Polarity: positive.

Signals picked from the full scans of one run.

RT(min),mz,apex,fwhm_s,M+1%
3.21,146.058,5.1e1,3,-
3.21,115.968,1.0e1,3,-
3.22,192.061,2.6e1,4,-
3.23,128.950,5.0e1,9,-
3.23,114.975,1.4e1,3,-
3.23,154.967,7.1e0,6,-
3.24,154.999,1.0e1,4,-
3.26,158.007,2.1e1,3,-
3.26,599.158,1.8e1,2,-
3.26,143.960,1.2e1,5,-
3.29,102.011,1.3e1,7,-
3.29,265.141,8.1e0,3,-
3.30,112.957,1.1e1,9,-
3.31,159.967,1.7e1,5,-
3.31,339.073,1.4e1,3,-
3.31,114.970,1.2e1,4,-
3.31,102.092,8.8e0,4,-
3.32,145.932,1.6e1,6,-
3.32,112.017,1.6e1,7,-
3.32,100.510,1.1e1,9,-
3.34,227.175,1.4e1,5,-
3.34,117.934,9.1e0,3,-
3.35,604.175,2.2e1,3,-
3.35,115.964,1.9e1,6,-
3.36,111.986,2.1e1,7,-
3.37,265.151,3.0e1,5,-
3.38,346.233,1.6e1,2,-
3.38,130.011,9.6e0,7,-
3.40,158.001,2.7e1,7,-
3.40,143.965,8.7e0,9,-
3.41,186.956,3.8e1,28,-
3.42,599.148,3.4e1,5,-
3.42,110.018,1.1e1,2,-
3.44,258.896,1.1e1,5,-
3.45,147.047,2.7e1,4,-
3.45,115.966,1.8e1,24,-
3.45,116.971,7.1e0,5,-
3.46,110.015,1.3e1,5,-
3.48,111.022,2.9e1,3,-
3.48,100.507,1.1e1,5,-
3.48,581.148,1.1e1,4,-
3.49,117.935,1.4e1,6,-
3.50,130.965,5.0e1,8,-
3.50,112.012,1.5e1,5,-
3.52,114.969,1.0e1,5,-
3.54,130.161,7.1e0,4,-
3.57,100.505,9.9e0,5,-
3.58,279.139,4.7e1,3,-
3.58,141.961,3.5e1,4,-
3.58,145.930,2.0e1,12,-
3.58,112.016,1.7e1,9,-
3.58,262.120,1.5e1,4,-
3.59,111.016,2.6e1,3,-
3.61,681.063,3.3e1,3,-
3.61,636.065,1.7e1,4,-
3.62,634.057,5.4e1,2,-
3.62,111.983,2.0e1,6,-
3.62,436.180,1.8e1,7,-
3.62,159.966,1.3e1,3,-
3.63,680.056,4.2e1,3,-
3.63,1794.373,1.3e1,3,-
3.63,117.931,1.1e1,4,-
3.64,158.007,2.7e1,7,-
3.64,111.021,3.1e1,3,-
3.67,727.203,3.9e1,5,-
3.68,495.291,1.4e1,6,-
3.68,102.016,1.2e1,5,-
3.68,117.958,1.2e1,2,-
3.70,130.005,1.6e1,5,-
3.70,100.508,1.0e1,12,-
3.70,141.963,4.3e1,10,-
3.70,263.137,1.5e1,3,-
3.72,773.206,4.5e1,3,-
3.73,743.198,4.8e1,4,-
3.73,117.938,1.2e1,7,-
3.73,143.958,9.8e0,7,-
3.75,110.016,1.6e1,3,-
3.75,102.013,1.2e1,4,-
3.75,111.985,2.3e1,7,-
3.76,169.979,1.3e1,3,-
3.78,111.018,3.5e1,15,-
3.79,158.002,2.4e1,7,-
3.80,924.619,3.3e1,4,-
3.80,1183.264,2.5e1,5,-
3.80,629.132,1.6e1,7,-
3.80,632.072,1.2e1,3,-
3.80,1186.245,9.1e0,4,-
3.81,1794.347,3.2e1,3,94
3.81,338.541,4.3e1,5,-
3.81,1193.241,2.2e1,5,-
3.81,683.062,1.7e1,6,-
3.81,358.563,7.3e0,3,-
3.83,607.101,2.0e1,6,-
3.84,112.017,1.1e1,7,-
3.84,635.554,1.1e1,4,-
3.86,159.958,1.2e1,5,-
3.86,130.009,1.0e1,5,-
3.86,139.031,8.1e0,5,-
3.87,1214.205,4.9e1,4,-
3.87,1216.178,2.9e1,4,-
3.87,288.196,1.9e1,3,-
3.88,600.104,5.0e1,3,-
3.88,675.080,1.7e1,5,-
3.89,1199.207,3.4e1,3,-
3.89,618.063,3.0e1,4,-
3.89,112.957,1.1e1,3,-
3.90,143.964,1.0e1,6,-
3.91,159.964,1.0e1,6,-
3.92,723.084,5.3e1,2,-
3.92,158.003,2.3e1,3,-
3.93,611.397,2.9e1,3,-
3.93,406.167,7.1e0,4,-
3.94,667.070,5.2e1,3,-
3.94,141.958,3.3e1,11,-
3.94,614.775,2.4e1,4,-
3.94,637.616,1.3e1,4,-
3.95,666.084,5.3e1,4,-
3.95,333.037,2.9e1,3,-
3.95,662.065,2.6e1,3,-
3.96,971.140,1.0e1,2,-
3.97,112.017,1.5e1,4,-
3.97,787.199,2.1e1,3,-
3.97,169.981,1.1e1,5,-
3.97,114.969,8.0e0,6,-
3.98,169.974,1.2e1,6,-
3.98,143.971,8.1e0,4,-
3.99,110.020,1.2e1,2,-
4.00,422.158,4.0e1,5,-
4.00,111.019,3.4e1,12,-
4.01,115.967,2.4e1,3,-
4.02,209.156,3.7e1,4,-
4.02,111.982,2.1e1,5,-
4.02,632.302,1.4e1,4,-
4.02,102.012,1.1e1,7,-
4.03,442.124,3.7e1,3,-
4.03,610.262,2.0e1,3,-
4.03,145.931,1.3e1,8,-
4.04,112.013,1.7e1,6,-
4.05,141.958,3.6e1,16,-
4.07,591.603,4.7e1,4,-
4.07,660.076,2.3e1,3,-
4.07,280.028,2.1e1,2,-
4.08,1520.285,4.7e1,3,-
4.11,733.054,3.9e1,3,-
4.12,293.062,5.0e1,4,-
4.12,110.014,9.8e0,9,-
4.14,102.012,1.2e1,7,-
4.14,114.974,1.0e1,4,-
4.15,773.178,3.2e1,3,-
4.15,186.960,3.0e1,7,-
4.15,110.020,1.8e1,4,-
4.15,154.991,9.1e0,5,-
4.16,130.009,1.3e1,4,-
4.17,610.268,3.4e1,4,-
4.17,956.128,2.9e1,5,-
4.17,111.987,1.6e1,4,-
4.18,1183.209,4.5e1,3,-
4.18,591.605,2.7e1,4,-
4.18,665.067,2.5e1,5,32
4.18,620.069,2.0e1,4,-
4.18,145.931,1.1e1,4,-
4.18,927.172,1.0e1,3,-
4.19,1130.295,2.3e1,3,-
4.19,659.078,1.3e1,4,-
4.19,159.962,8.1e0,4,-
4.19,563.214,8.1e0,2,-
4.20,181.050,5.4e1,2,-
4.21,159.097,4.1e1,3,-
4.22,758.220,1.2e1,4,-
4.23,117.940,9.2e0,3,-
4.23,451.218,8.1e0,5,-
4.24,177.054,1.5e1,4,-
4.24,130.012,1.3e1,8,-
4.26,128.954,5.1e1,22,-
4.26,115.966,1.7e1,9,-
4.26,112.016,1.6e1,7,-
4.29,581.137,1.4e1,4,-
4.30,529.044,3.4e1,3,-
4.30,552.305,3.0e1,3,-
4.30,112.962,1.6e1,14,-
4.30,633.116,3.9e1,2,-
4.30,1211.288,2.6e1,3,-
4.30,528.042,2.2e1,3,-
4.30,647.097,1.3e1,4,-
4.30,171.993,9.5e0,5,-
4.32,649.575,1.0e1,3,-
4.34,158.003,2.8e1,13,-
4.35,338.086,3.9e1,2,-
4.36,141.961,3.7e1,15,17
4.36,593.153,2.9e1,4,-
4.36,186.957,4.5e1,19,-
4.36,128.951,4.5e1,6,-
4.36,111.985,2.0e1,8,-
4.36,112.012,1.9e1,4,-
4.36,302.209,1.6e1,5,-
4.37,737.146,5.0e1,4,-
4.37,102.018,1.0e1,3,-
4.38,110.021,1.3e1,4,-
4.38,621.194,9.1e0,4,-
4.39,611.154,4.6e1,10,-
